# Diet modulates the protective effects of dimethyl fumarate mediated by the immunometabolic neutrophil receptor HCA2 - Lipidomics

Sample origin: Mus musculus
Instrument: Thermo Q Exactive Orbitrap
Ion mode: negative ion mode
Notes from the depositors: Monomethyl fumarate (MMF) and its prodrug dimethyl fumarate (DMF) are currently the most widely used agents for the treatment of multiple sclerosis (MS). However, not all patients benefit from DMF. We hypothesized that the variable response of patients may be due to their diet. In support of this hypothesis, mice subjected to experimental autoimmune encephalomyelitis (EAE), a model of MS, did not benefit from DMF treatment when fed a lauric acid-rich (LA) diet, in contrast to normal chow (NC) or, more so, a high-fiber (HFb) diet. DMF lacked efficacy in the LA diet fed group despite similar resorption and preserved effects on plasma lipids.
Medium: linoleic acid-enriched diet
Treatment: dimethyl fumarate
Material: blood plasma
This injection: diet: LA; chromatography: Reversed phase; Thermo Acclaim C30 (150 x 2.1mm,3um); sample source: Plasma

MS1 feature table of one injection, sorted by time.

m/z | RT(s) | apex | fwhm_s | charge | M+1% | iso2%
767.486 | 531 | 1.1e6 | 14 | 1 | 75 | -
1622.135 | 531 | 8.6e5 | 14 | 1 | 88 | 55
1412.074 | 531 | 6.6e5 | 14 | - | - | -
908.562 | 531 | 3.7e5 | 14 | - | - | -
265.748 | 531 | 3.6e5 | 14 | - | - | -
2440.671 | 531 | 2.6e5 | 37 | - | - | -
1548.119 | 535 | 9.3e5 | 17 | 1 | 98 | -
2330.680 | 535 | 5.4e5 | 17 | - | - | -
843.550 | 535 | 4.9e5 | 21 | - | - | -
849.612 | 539 | 1.0e6 | 17 | - | - | -
1498.104 | 539 | 7.7e5 | 17 | 1 | 78 | -
2435.668 | 539 | 5.9e5 | 25 | 1 | 101 | -
2410.662 | 539 | 4.8e5 | 22 | - | - | -
1534.101 | 543 | 1.0e6 | 14 | 1 | 89 | 68
1507.144 | 546 | 7.3e5 | 10 | - | - | -
2376.651 | 546 | 7.2e5 | 10 | - | - | -
794.531 | 546 | 6.8e5 | 18 | - | - | -
279.233 | 546 | 4.8e5 | 18 | - | - | -
1551.100 | 546 | 4.4e5 | 25 | - | - | -
884.565 | 546 | 3.7e5 | 22 | - | - | -
751.588 | 546 | 3.2e5 | 14 | - | - | -
260.415 | 546 | 2.4e5 | 14 | - | - | -
810.526 | 549 | 9.5e5 | 18 | - | - | -
848.545 | 549 | 9.0e5 | 33 | - | - | -
662.478 | 549 | 8.8e5 | 10 | - | - | -
616.498 | 549 | 8.5e5 | 14 | - | - | -
819.550 | 549 | 7.9e5 | 18 | 1 | 50 | -
883.535 | 549 | 7.6e5 | 14 | - | - | -
809.516 | 549 | 7.5e5 | 14 | - | - | -
343.995 | 549 | 6.9e5 | 21 | - | - | -
559.473 | 549 | 6.4e5 | 18 | - | - | -
746.514 | 549 | 5.5e5 | 26 | - | - | -
690.500 | 549 | 5.1e5 | 14 | - | - | -
557.457 | 549 | 3.7e5 | 59 | - | - | -
2401.663 | 549 | 3.5e5 | 18 | - | - | -
1667.113 | 549 | 3.4e5 | 43 | - | - | -
2331.680 | 549 | 3.1e5 | 32 | 1 | 134 | -
1577.111 | 549 | 2.8e5 | 21 | - | - | -
674.514 | 553 | 1.0e6 | 14 | - | - | -
1643.114 | 553 | 9.4e5 | 14 | 1 | 93 | -
724.575 | 553 | 7.6e5 | 14 | 1 | 68 | -
2411.671 | 553 | 7.1e5 | 25 | 1 | 132 | -
834.564 | 553 | 5.2e5 | 14 | - | - | -
2426.675 | 553 | 4.0e5 | 12 | - | - | -
2334.679 | 553 | 2.5e5 | 12 | - | - | -
2396.716 | 557 | 1.1e6 | 15 | 1 | 63 | -
2437.689 | 557 | 6.4e5 | 29 | 1 | 155 | 102
818.545 | 557 | 5.3e5 | 26 | - | - | -
293.176 | 557 | 4.8e5 | 25 | - | - | -
1599.137 | 557 | 4.1e5 | 43 | - | - | -
2481.663 | 557 | 2.7e5 | 21 | - | - | -
700.531 | 557 | 2.3e5 | 15 | - | - | -
1548.099 | 560 | 1.1e6 | 14 | 1 | 109 | 59
1619.106 | 560 | 8.9e5 | 15 | 1 | 89 | -
1722.111 | 560 | 6.5e5 | 15 | 1 | 100 | 61
1593.092 | 560 | 6.5e5 | 14 | - | - | -
361.163 | 560 | 5.5e5 | 15 | - | - | -
2306.655 | 560 | 4.7e5 | 15 | - | - | -
849.549 | 560 | 3.5e5 | 21 | - | - | -
1696.094 | 560 | 3.4e5 | 29 | 1 | 100 | -
2505.671 | 560 | 3.3e5 | 15 | - | - | -
860.582 | 560 | 2.2e5 | 14 | - | - | -
895.550 | 560 | 1.7e5 | 15 | - | - | -
2466.717 | 560 | 1.6e5 | 21 | - | - | -
938.536 | 564 | 8.5e5 | 18 | 1 | 52 | -
767.535 | 564 | 4.9e5 | 14 | - | - | -
701.560 | 564 | 4.8e5 | 14 | - | - | -
890.591 | 564 | 2.4e5 | 21 | - | - | -
1623.150 | 568 | 9.3e5 | 11 | 1 | 89 | -
834.527 | 568 | 4.3e5 | 18 | - | - | -
1573.111 | 568 | 2.9e5 | 18 | - | - | -
736.577 | 571 | 1.0e6 | 11 | - | - | -
1649.166 | 571 | 9.6e5 | 14 | 1 | 94 | -
1704.142 | 571 | 9.3e5 | 22 | 1 | 104 | 104
1674.165 | 571 | 7.9e5 | 11 | 1 | 79 | -
2364.743 | 571 | 7.4e5 | 15 | 1 | 107 | -
863.558 | 571 | 7.2e5 | 14 | - | - | -
896.602 | 571 | 4.2e5 | 15 | - | - | -
2443.710 | 571 | 4.1e5 | 15 | 1 | 169 | -
988.552 | 571 | 3.1e5 | 39 | - | - | -
2433.734 | 571 | 3.1e5 | 18 | 1 | 71 | -
2459.731 | 571 | 2.1e5 | 22 | - | - | -
2395.711 | 574 | 7.1e5 | 48 | - | - | -
2419.715 | 574 | 7.0e5 | 15 | 1 | 168 | -
1761.111 | 574 | 7.0e5 | 15 | 1 | 99 | 97
872.602 | 574 | 6.9e5 | 25 | 1 | 51 | -
2500.692 | 574 | 6.5e5 | 15 | 1 | 169 | -
1598.134 | 574 | 4.1e5 | 37 | - | - | -
2451.690 | 574 | 3.9e5 | 22 | - | - | -
769.503 | 574 | 3.7e5 | 33 | - | - | -
844.598 | 574 | 3.3e5 | 18 | - | - | -
1632.200 | 574 | 3.2e5 | 18 | - | - | -
2398.723 | 574 | 2.9e5 | 26 | - | - | -
2512.698 | 574 | 2.7e5 | 15 | 1 | 132 | -
2461.695 | 574 | 2.6e5 | 26 | - | - | -
2469.718 | 574 | 2.1e5 | 18 | - | - | -
1631.197 | 574 | 1.8e5 | 15 | - | - | -
2535.689 | 574 | 1.7e5 | 42 | - | - | -
2524.697 | 578 | 7.6e5 | 15 | 1 | 98 | 84
1574.135 | 578 | 6.7e5 | 18 | 1 | 89 | -
